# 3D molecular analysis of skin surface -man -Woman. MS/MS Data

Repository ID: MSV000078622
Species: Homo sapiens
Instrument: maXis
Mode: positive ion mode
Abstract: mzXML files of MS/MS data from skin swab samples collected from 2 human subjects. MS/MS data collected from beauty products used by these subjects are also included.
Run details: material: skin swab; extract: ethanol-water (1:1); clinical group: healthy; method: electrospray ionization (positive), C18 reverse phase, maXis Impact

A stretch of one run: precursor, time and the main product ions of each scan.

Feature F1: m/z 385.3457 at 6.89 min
m/z (Th)	Abundance
110.895	0.71
154.819	0.79
159.102	0.82
175.916	0.90
199.050	0.74
220.821	0.79
225.958	0.73
237.769	0.82
251.163	0.81
261.277	0.77
279.182	0.71
288.719	0.90
292.696	0.73
292.869	0.98
302.213	0.71
305.679	0.82
313.189	0.76
322.230	0.73
323.377	0.77
327.254	0.76
342.251	0.89
344.149	0.74
350.786	1.00
351.293	0.84
352.036	0.85
352.708	0.77
353.437	0.94
353.707	0.74
356.099	0.79
367.427	0.71
367.755	0.94
383.039	0.73
383.182	0.76
383.257	0.85

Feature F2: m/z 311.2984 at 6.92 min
m/z (Th)	Abundance
97.102	1.00
113.100	0.36
121.103	0.69
133.099	0.91
137.133	0.72
167.185	0.98
176.132	0.67
191.902	0.64
209.111	0.50
224.128	0.66
234.092	0.93
250.181	0.76
254.274	0.67
265.246	0.45
268.167	0.86
282.153	0.60
293.211	0.69
293.245	0.79
294.237	0.60
309.120	0.69
309.145	0.52
309.169	0.64
309.206	0.79
309.318	0.60

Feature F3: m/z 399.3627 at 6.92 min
m/z (Th)	Abundance
115.055	0.59
152.080	0.79
157.078	0.93
165.107	1.00
207.133	0.68
219.204	0.68
223.200	0.77
256.969	0.55
277.208	0.61
281.249	0.75
283.257	0.62
283.800	0.54
299.180	0.52
310.272	0.86
311.290	0.57
313.210	0.66
320.707	0.84
323.253	0.55
324.323	0.98
339.241	0.68
346.406	0.54
364.356	0.96
368.214	0.54
372.972	0.98
374.188	0.86
380.147	0.68
380.361	0.55
383.180	0.66
383.277	0.87
395.680	0.68
396.730	1.00
397.158	0.64
397.206	0.54
397.257	0.50
397.828	0.55
399.360	0.79

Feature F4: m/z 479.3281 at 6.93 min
m/z (Th)	Abundance
127.111	0.46
130.042	0.39
137.093	0.31
147.071	0.30
155.138	0.36
160.072	0.38
191.074	0.47
238.215	0.31
249.061	0.33
255.231	0.37
255.754	0.30
256.191	0.45
262.150	0.29
272.125	0.32
321.662	0.59
323.249	0.28
324.402	0.32
352.257	0.39
373.241	0.42
385.204	0.31
395.133	0.38
399.305	1.00
400.298	0.92
423.331	0.40
435.193	0.37
445.340	0.29
451.818	0.51
458.659	0.40
461.271	0.31
465.377	0.45
470.251	0.31
474.195	0.29
476.324	0.36
476.819	0.46
477.298	0.33
477.325	0.75

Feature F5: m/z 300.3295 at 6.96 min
m/z (Th)	Abundance
86.015	0.55
135.122	0.42
145.087	1.00
201.147	0.63
207.207	0.36
219.104	0.44
221.224	0.44
223.078	0.46
235.083	0.56
235.242	0.46
239.232	0.19
240.240	0.45
245.226	0.31
249.165	0.73
253.259	0.42
259.969	0.53
263.246	0.45
281.251	0.34
282.270	0.37
283.261	0.91
284.243	0.32
284.270	0.33
298.194	0.43

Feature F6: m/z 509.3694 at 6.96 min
m/z (Th)	Abundance
107.083	0.29
143.104	0.32
145.101	0.25
155.096	0.26
161.031	0.33
184.110	0.30
195.108	0.25
199.126	0.28
212.169	0.27
240.228	0.40
255.235	0.25
270.061	0.27
283.264	0.28
289.159	0.31
295.081	0.27
327.060	0.26
337.167	0.25
340.299	0.36
342.237	0.25
348.238	0.33
367.298	0.25
394.714	0.39
421.228	0.28
425.274	0.29
476.773	0.31
489.356	0.29
498.818	0.30
506.121	0.31
506.307	0.43
506.775	0.35
506.867	0.30
507.329	1.00
507.381	0.87
507.519	0.26
507.796	0.25
507.825	0.38

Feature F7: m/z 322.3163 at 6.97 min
m/z (Th)	Abundance
143.011	0.91
148.986	0.79
169.120	0.34
179.140	0.78
179.895	0.31
207.207	0.74
219.912	0.41
224.200	0.59
239.171	0.53
249.218	0.72
257.284	0.45
277.178	0.72
277.254	0.81
289.183	1.00
303.127	0.59

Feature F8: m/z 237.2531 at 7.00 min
m/z (Th)	Abundance
111.114	0.36
121.099	0.29
123.116	0.45
124.116	0.31
149.132	0.38
151.112	0.31
155.101	0.27
160.141	0.31
163.060	0.24
163.146	0.36
190.126	0.23
193.065	0.23
203.185	0.29
203.988	0.23
219.131	0.11
219.208	1.00
220.216	0.43
221.185	0.26
235.132	0.31
235.195	0.43

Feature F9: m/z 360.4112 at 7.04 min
m/z (Th)	Abundance
91.054	0.53
108.065	0.68
133.085	0.61
153.152	0.50
156.092	0.51
167.108	0.53
168.818	0.62
168.934	0.42
268.295	0.71
269.303	0.28
299.270	0.82
303.905	0.57
304.356	0.46
306.251	0.60
315.200	0.38
319.216	0.43
332.946	0.78
333.001	0.72
337.135	0.65
340.337	0.51
341.213	0.74
343.273	0.31
349.730	0.50
358.230	1.00
358.332	0.67
358.379	0.42

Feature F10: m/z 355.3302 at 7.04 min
m/z (Th)	Abundance
117.051	0.26
120.957	0.32
121.136	0.59
125.095	0.47
154.948	0.45
157.091	0.74
179.170	0.47
185.149	0.44
188.101	0.60
199.065	0.38
211.038	0.32
212.092	0.31
245.226	1.00
247.237	0.43
263.233	0.59
293.221	0.36
295.274	0.43
313.291	0.32
314.303	0.34
314.999	0.36
320.145	0.21
325.192	0.42
325.957	0.43
331.303	0.55
334.655	0.35
337.273	0.79
338.342	0.45
340.252	0.46
352.979	0.30
353.265	0.38
353.354	0.45

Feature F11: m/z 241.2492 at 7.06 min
m/z (Th)	Abundance
93.070	0.14
111.120	0.31
123.113	0.37
127.004	0.46
132.959	0.26
139.109	0.30
149.130	0.40
153.128	0.39
157.123	0.30
168.141	0.30
178.114	0.45
179.175	0.44
181.058	0.41
185.154	0.33
197.104	0.29
199.205	0.36
203.182	0.41
205.193	1.00
214.113	0.19
221.184	0.37
223.096	0.19
223.205	0.58
239.203	0.25

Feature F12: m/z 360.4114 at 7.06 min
m/z (Th)	Abundance
91.058	0.68
109.096	0.54
113.020	0.55
117.067	0.66
119.104	0.60
149.135	0.57
161.132	0.83
185.121	0.52
188.923	0.57
193.085	0.75
195.050	0.65
209.105	0.63
238.068	0.66
268.298	0.85
275.197	0.49
279.220	0.42
285.133	1.00
293.177	0.65
315.027	0.37
316.289	0.60
333.997	0.49
341.222	0.72
341.358	0.68
342.355	0.68
358.359	0.75
358.374	0.48
358.380	0.58

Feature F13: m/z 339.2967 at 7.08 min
m/z (Th)	Abundance
119.017	0.29
150.980	0.64
153.872	0.75
167.909	0.32
171.025	0.48
197.126	0.86
199.024	0.52
213.130	0.62
223.168	0.34
224.081	0.58
248.215	0.42
277.149	0.27
279.160	0.52
295.290	0.39
296.173	0.44
296.900	0.56
297.188	0.56
298.173	0.42
301.215	0.44
316.137	0.36
321.262	0.73
335.763	0.26
337.114	1.00
337.150	0.44

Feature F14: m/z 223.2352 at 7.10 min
m/z (Th)	Abundance
116.974	0.46
122.016	0.78
123.954	0.50
130.970	0.72
135.118	0.66
137.969	0.65
163.142	0.63
167.039	0.66
167.103	0.57
181.053	0.63
182.965	0.50
190.942	0.65
195.066	0.60
200.970	0.62
205.195	1.00
208.062	0.65
209.080	0.44
210.209	0.68

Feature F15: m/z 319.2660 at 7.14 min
m/z (Th)	Abundance
95.004	0.80
125.093	0.36
163.111	0.44
186.842	0.51
204.083	1.00
235.847	0.45
251.168	0.64
276.169	1.00
276.219	0.62
277.036	0.42
294.675	0.40
298.112	0.95
299.195	0.75
314.897	0.27
317.083	0.78
317.122	0.95
317.208	0.69

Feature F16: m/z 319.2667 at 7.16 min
m/z (Th)	Abundance
235.123	0.69
238.187	0.79
240.160	0.87
257.911	0.74
274.297	1.00
303.256	0.92
316.767	0.51
317.206	0.87

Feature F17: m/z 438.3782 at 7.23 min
m/z (Th)	Abundance
92.997	0.71
135.000	0.76
144.982	0.76
147.062	0.40
149.096	0.50
152.864	0.47
181.053	0.70
215.099	1.00
225.971	0.57
227.193	0.50
231.109	0.79
249.143	0.44
283.208	0.53
296.163	0.74
303.031	0.47
322.288	0.50
357.141	0.53
360.315	0.46
365.121	0.54
368.119	0.36
377.302	0.53
399.176	0.34
411.286	0.39
418.147	0.43
421.266	0.36
421.295	0.37
421.343	0.83
422.362	0.49
423.405	0.56
435.244	0.30
435.302	0.50
436.178	0.26
436.257	0.41
436.302	0.83

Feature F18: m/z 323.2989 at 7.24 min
m/z (Th)	Abundance
195.086	0.98
219.874	0.80
238.114	0.94
254.122	0.69
263.082	0.69
271.834	0.80
274.204	0.63
285.278	0.61
292.197	0.48
321.174	0.59
321.231	1.00

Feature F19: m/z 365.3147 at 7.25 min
m/z (Th)	Abundance
98.984	1.00
155.002	0.31
158.944	0.43
197.126	0.55
205.178	0.61
211.197	0.57
240.805	0.47
252.051	0.47
252.832	0.47
293.119	0.83
303.170	0.48
305.228	0.14
311.195	0.36
317.242	0.75
318.192	0.40
319.056	0.47
333.346	0.32
360.201	0.18
363.157	0.48
363.249	0.58

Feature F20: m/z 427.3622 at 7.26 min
m/z (Th)	Abundance
130.995	0.70
142.094	0.61
151.093	0.68
185.129	0.46
188.046	0.70
198.058	0.74
231.094	0.63
267.142	0.68
273.928	0.93
283.268	0.49
293.238	0.44
297.236	0.63
303.170	0.39
307.192	0.58
311.287	0.74
322.309	0.60
339.214	0.44
347.313	0.81
354.970	0.75
365.269	0.88
367.222	0.49
368.283	0.79
368.356	0.47
384.194	0.54
386.249	0.79
407.316	0.72
413.319	0.49
425.270	1.00
425.330	0.60
425.355	0.86

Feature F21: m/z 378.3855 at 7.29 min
m/z (Th)	Abundance
122.069	0.45
177.109	0.96
183.209	0.70
191.022	0.77
195.796	0.68
200.246	1.00
204.031	0.66
243.139	0.96
254.176	0.71
279.220	0.80
295.095	0.79
311.206	0.57
313.193	0.50
316.884	0.38
317.199	0.61
321.156	0.73
325.203	0.77
326.665	0.61
335.147	0.79
347.355	0.71
353.322	0.77
354.183	0.63
373.069	0.38
374.828	0.43
376.259	0.79
376.289	0.39
376.676	0.43
376.788	0.59

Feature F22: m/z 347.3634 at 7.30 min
m/z (Th)	Abundance
91.061	0.66
95.048	0.56
95.083	0.58
110.004	1.00
133.853	0.56
150.856	0.43
151.096	0.53
155.173	0.51
176.143	0.56
177.159	0.44
195.885	0.43
197.218	0.48
202.202	0.34
303.163	0.56
305.131	0.41
319.198	0.65
321.754	0.63

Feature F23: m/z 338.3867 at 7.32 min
m/z (Th)	Abundance
109.069	0.47
109.104	0.44
111.117	0.47
121.099	0.36
125.133	0.49
128.114	0.48
137.128	0.49
142.118	0.47
153.162	0.57
154.013	0.44
155.104	0.45
163.147	0.57
165.084	0.36
179.183	0.53
191.903	0.38
212.202	0.35
225.185	0.45
226.213	0.49
227.061	0.52
229.129	0.41
240.231	0.38
245.195	0.37
251.991	0.37
254.246	0.39
268.259	0.38
282.257	0.35
291.192	0.41
302.747	0.45
303.299	0.50
304.297	0.47
306.115	0.76
321.281	0.71
321.309	1.00
323.228	0.37
336.248	0.36
336.288	0.52

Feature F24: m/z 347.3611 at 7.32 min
m/z (Th)	Abundance
112.870	0.29
141.008	0.47
151.093	1.00
152.815	0.42
158.992	0.30
180.005	0.51
239.230	0.34
280.982	0.10
282.097	0.37
299.305	0.30
313.151	0.40
316.183	0.50
328.271	0.40
343.228	0.30
345.086	0.49
345.211	0.22
345.241	0.37

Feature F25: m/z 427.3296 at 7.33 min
m/z (Th)	Abundance
110.129	0.31
129.093	0.22
131.002	0.24
133.089	0.45
151.097	0.70
153.093	0.26
158.972	0.17
160.983	0.27
175.191	0.24
209.123	0.23
220.101	0.19
265.253	0.17
283.184	0.31
284.254	0.24
285.271	0.23
287.167	0.19
303.291	0.20
311.300	0.24
314.999	0.27
324.328	0.22
342.149	0.20
347.315	1.00
348.310	0.88
359.216	0.21
361.180	0.18
381.227	0.27
386.930	0.17
407.300	0.23
409.339	0.25
410.310	0.26
420.258	0.40
425.164	0.27
425.205	0.24
425.316	0.26
425.366	0.29
427.335	0.45

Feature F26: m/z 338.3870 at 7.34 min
m/z (Th)	Abundance
92.991	0.97
98.974	0.78
107.052	0.68
125.138	0.73
127.114	0.88
137.105	0.59
141.024	0.54
184.170	0.85
185.122	0.54
198.913	0.49
200.869	0.66
218.136	0.39
223.052	0.95
254.239	0.25
264.230	0.31
265.246	0.47
268.263	0.86
281.202	0.61
292.197	0.22
294.190	0.66
295.201	0.63
296.290	0.58
303.125	0.44
303.300	0.85
304.301	0.66
306.133	0.24
309.681	0.68
321.316	1.00
322.313	0.61
323.322	0.75
333.401	0.56
336.219	0.66
338.390	0.20

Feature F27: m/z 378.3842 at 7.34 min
m/z (Th)	Abundance
131.002	0.83
147.823	0.63
259.063	0.88
269.117	0.28
274.139	0.38
285.705	0.31
294.173	0.43
295.174	0.63
295.208	0.43
298.964	0.29
302.135	0.63
309.180	0.28
311.178	0.43
323.157	0.51
332.279	0.49
336.106	0.51
340.201	0.69
341.987	0.54
345.245	0.55
359.243	0.58
361.199	1.00
372.328	0.57
375.117	0.32
376.139	0.62
376.224	0.71

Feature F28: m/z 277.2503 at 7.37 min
m/z (Th)	Abundance
110.977	0.98
156.095	0.84
210.163	1.00
227.769	0.11
255.122	0.78
255.167	0.82
257.090	0.82
261.149	0.64
275.096	1.00

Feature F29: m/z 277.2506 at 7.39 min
m/z (Th)	Abundance
98.976	0.82
133.140	0.75
176.987	0.73
193.976	0.78
202.080	0.86
245.173	1.00
273.141	0.69
275.116	0.76

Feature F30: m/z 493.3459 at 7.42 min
m/z (Th)	Abundance
103.064	0.16
107.052	0.22
139.107	0.19
147.115	0.23
163.106	0.14
175.030	0.19
181.155	0.16
189.170	0.18
193.118	0.14
203.006	0.18
211.090	0.17
217.848	0.25
219.116	0.14
237.221	0.19
255.246	0.38
279.123	0.18
279.230	0.22
311.164	0.14
336.033	0.32
351.182	0.23
353.267	0.27
393.408	0.14
413.322	1.00
414.319	0.32
415.326	0.18
421.254	0.14
428.210	0.19
455.346	0.15
456.353	0.17
459.798	0.14
490.353	0.25
490.410	0.16
491.129	0.19
491.324	0.39
491.373	0.17
491.703	0.14

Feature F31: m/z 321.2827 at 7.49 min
m/z (Th)	Abundance
121.110	0.69
149.133	0.84
160.133	1.00
161.140	0.53
163.108	0.66
166.132	0.69
179.141	0.59
179.188	0.97
211.090	0.12
254.154	0.23
271.204	0.73
275.211	0.66
277.210	0.53
278.216	0.48
286.254	0.20
286.880	0.78
286.971	0.12
290.152	0.66
292.027	0.55
299.183	0.67
315.391	0.58
319.066	0.39
319.145	0.58
319.225	0.97

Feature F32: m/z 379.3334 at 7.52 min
m/z (Th)	Abundance
174.063	0.61
201.162	0.18
215.140	0.71
216.148	0.50
250.086	0.89
275.805	0.42
282.987	0.35
293.181	0.49
301.143	0.38
306.781	0.07
309.996	0.49
317.168	0.33
319.202	0.33
321.250	0.53
326.256	0.72
336.219	0.60
337.143	0.56
354.840	0.42
361.169	0.56
363.014	0.71
377.244	0.56
377.282	1.00

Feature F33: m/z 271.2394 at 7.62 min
m/z (Th)	Abundance
97.073	0.64
117.960	0.76
135.004	0.81
143.080	0.66
150.129	1.00
161.097	0.66
167.141	0.83
251.940	0.54

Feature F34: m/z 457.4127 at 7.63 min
m/z (Th)	Abundance
129.053	0.79
139.970	0.66
139.998	0.79
147.088	0.86
162.134	0.52
173.077	0.59
180.095	0.64
187.090	0.50
195.865	0.66
205.196	0.64
215.125	0.66
223.084	0.83
259.175	0.60
283.261	0.53
306.209	0.62
310.161	0.50
322.677	0.52
325.274	0.66
347.311	0.55
355.263	0.59
381.282	0.71
390.331	0.78
395.233	0.59
398.171	0.64
398.234	0.62
423.360	1.00
425.357	0.48
428.815	0.79
437.351	0.53
441.310	0.59
452.009	0.43
455.286	0.71
455.338	0.62

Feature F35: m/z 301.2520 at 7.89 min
m/z (Th)	Abundance
75.037	0.37
105.019	0.32
137.133	0.31
185.130	0.24
188.060	0.32
188.169	0.27
190.124	0.23
223.227	0.18
239.236	0.35
240.235	0.35
250.257	0.21
257.257	0.36
257.937	0.17
258.249	1.00
259.121	0.30
259.252	0.29
259.326	0.34
275.256	0.34
276.255	0.32
282.275	0.37
299.057	0.34

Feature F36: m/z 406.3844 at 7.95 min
m/z (Th)	Abundance
105.070	0.98
113.872	0.72
133.081	0.67
151.096	0.70
163.116	0.57
177.104	0.65
195.119	0.83
196.125	0.59
234.943	1.00
238.130	0.78
256.055	0.65
268.909	0.65
270.972	0.63
277.951	0.43
299.290	0.91
323.222	0.70
338.079	0.50
339.244	0.76
358.987	0.30
360.319	0.83
361.317	0.44
362.824	0.19
363.397	0.31
384.917	0.43
388.149	0.26
388.408	0.44
391.304	0.78
398.235	0.93

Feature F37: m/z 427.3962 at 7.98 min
m/z (Th)	Abundance
93.070	0.73
107.081	0.68
112.085	0.77
152.029	1.00
187.060	0.89
203.174	0.75
234.291	0.68
247.877	0.89
259.063	0.86
297.875	0.46
299.068	0.66
311.259	0.55
311.284	0.54
336.176	0.75
337.195	0.61
338.186	0.77
340.231	0.52
358.135	0.55
382.255	0.98
385.230	0.91
385.319	0.86
397.191	0.59
409.348	0.79
413.389	0.79
424.291	0.61
424.943	0.61
425.214	0.59
425.258	0.71
425.302	0.87

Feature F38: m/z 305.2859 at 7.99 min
m/z (Th)	Abundance
109.098	0.63
114.093	0.09
134.963	1.00
149.065	0.64
163.959	0.87
250.185	0.58
265.208	0.45
288.150	0.30
303.110	0.96
303.181	0.60

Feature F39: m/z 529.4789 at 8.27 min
m/z (Th)	Abundance
106.058	0.52
127.145	0.62
164.196	0.59
175.091	0.51
177.114	0.52
183.110	0.86
200.128	1.00
212.936	0.76
213.107	0.59
221.112	0.86
225.143	0.54
235.154	0.68
244.069	0.46
248.205	0.62
254.148	0.76
257.806	0.70
270.982	0.54
287.063	0.59
308.345	0.49
309.282	0.63
350.233	0.71
387.298	0.71
404.022	0.49
407.321	0.79
447.393	0.43
470.438	0.87
481.230	0.76
495.342	0.44
509.450	0.71
510.489	0.57
527.284	0.49
527.377	0.89
527.750	0.44

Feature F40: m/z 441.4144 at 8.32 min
m/z (Th)	Abundance
97.063	0.52
133.062	0.72
149.128	0.56
159.000	0.70
175.919	0.84
206.183	0.72
230.194	0.49
265.230	0.41
267.878	0.52
269.075	0.48
273.026	0.77
282.873	0.57
295.913	0.74
297.267	1.00
307.137	0.66
316.286	0.67
318.076	0.41
320.868	0.56
337.169	0.56
347.170	0.72
367.356	0.57
377.294	0.74
378.300	0.59
382.223	0.39
399.013	0.62
399.252	0.39
404.406	0.64
407.381	0.69
425.333	0.52
438.222	0.38
438.314	0.49
439.222	0.69
439.277	0.43
439.333	0.62
439.375	0.62
